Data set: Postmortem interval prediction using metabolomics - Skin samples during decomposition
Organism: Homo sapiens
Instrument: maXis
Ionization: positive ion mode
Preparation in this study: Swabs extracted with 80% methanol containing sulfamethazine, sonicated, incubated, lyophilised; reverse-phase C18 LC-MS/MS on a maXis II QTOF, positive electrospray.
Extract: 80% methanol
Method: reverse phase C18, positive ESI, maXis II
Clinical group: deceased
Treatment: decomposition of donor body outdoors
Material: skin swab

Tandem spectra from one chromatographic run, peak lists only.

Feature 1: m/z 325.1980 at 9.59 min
strong (>30%): 325.1956
medium (5-30%): 99.0494 277.2104 181.0723 269.1506 307.1871 262.8703 200.9638
weak (<5%): 154.9856 241.0993

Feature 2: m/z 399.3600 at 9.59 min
strong (>30%): 399.3645
medium (5-30%): 97.0586 199.1238 397.3855 175.0570 177.1219 213.1206 199.1503 209.1291 241.2040

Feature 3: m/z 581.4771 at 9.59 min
strong (>30%): 581.4784
medium (5-30%): 189.1062 395.3813 411.3566 263.2389 262.2551 267.1738 245.2087 578.4426 241.2011

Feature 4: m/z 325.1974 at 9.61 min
strong (>30%): 325.1978
medium (5-30%): 157.0929 256.8812 176.0677 238.8591

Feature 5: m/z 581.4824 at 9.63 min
strong (>30%): 581.4782
medium (5-30%): 262.2531 253.1552 562.4651 281.2034 421.3535 579.4436 267.1518 267.1784 282.2501

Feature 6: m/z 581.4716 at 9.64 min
strong (>30%): 581.4755
medium (5-30%): 283.2589 147.1214 263.2107 579.4964 297.2488 412.3716 299.2780 342.7812 250.2332

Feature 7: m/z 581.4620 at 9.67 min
strong (>30%): 562.5073 578.5246 579.4985 299.2446 184.1147 263.2564 171.0199 267.0603 579.3425 297.3145

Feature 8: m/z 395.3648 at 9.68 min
strong (>30%): 337.0995 338.1104 337.0621
medium (5-30%): 81.0778 107.0805 349.1797 261.2325 221.2285 393.1260 195.0587

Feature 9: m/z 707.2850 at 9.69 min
strong (>30%): 365.1370 366.1316
medium (5-30%): 365.0937 337.0630 269.2434 159.1136 337.0959 338.1191 367.1012 421.2933

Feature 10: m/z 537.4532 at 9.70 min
strong (>30%): 489.8172 387.8110 266.7950 261.2165 489.7520 477.2990 318.7841 535.3525 314.8221 504.3568

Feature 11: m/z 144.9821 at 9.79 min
strong (>30%): 144.9811 121.9680
medium (5-30%): 122.9700 103.0780 124.9472 115.9671 103.9485

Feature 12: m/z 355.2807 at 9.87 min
strong (>30%): 355.2773
medium (5-30%): 132.0928 327.3183 246.1010
weak (<5%): 297.0449

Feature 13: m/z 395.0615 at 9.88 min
strong (>30%): 337.1047
medium (5-30%): 337.0367 339.1122 191.1164 203.0176 338.1199 234.1515 107.0900 196.1097 101.0617

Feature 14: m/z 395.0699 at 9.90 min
strong (>30%): 337.0968
medium (5-30%): 191.0249 177.1566 336.4145 84.8667 105.0592 339.0812 80.9430 393.3185 261.1098

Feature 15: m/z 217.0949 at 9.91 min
strong (>30%): 132.0654 80.9427

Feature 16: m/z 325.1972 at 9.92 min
strong (>30%): 325.1980
medium (5-30%): 158.9671 158.9432
weak (<5%): 323.1511

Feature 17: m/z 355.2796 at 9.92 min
strong (>30%): 355.2784
medium (5-30%): 218.9126 216.9239 90.9777 309.1991 183.1016 184.8872 123.1190 353.4140 217.0428

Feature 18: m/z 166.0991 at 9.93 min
strong (>30%): 166.1027
medium (5-30%): 124.0806 125.0847 148.0896 124.0640

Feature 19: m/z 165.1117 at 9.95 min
strong (>30%): 165.1088
medium (5-30%): 124.0855 161.9970 143.9916 125.0872 148.0693 148.0924 117.9638
weak (<5%): 135.9498

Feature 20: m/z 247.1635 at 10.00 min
strong (>30%): 247.1607 124.0852
medium (5-30%): 206.1286 159.9519 105.0357 123.0906 144.8643 242.9668 125.1004 148.0830

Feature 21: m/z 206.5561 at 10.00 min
strong (>30%): 105.0343
medium (5-30%): 144.0001 165.1171 106.0351 194.9659 180.0110 167.0788 84.9633 161.9993 185.9575
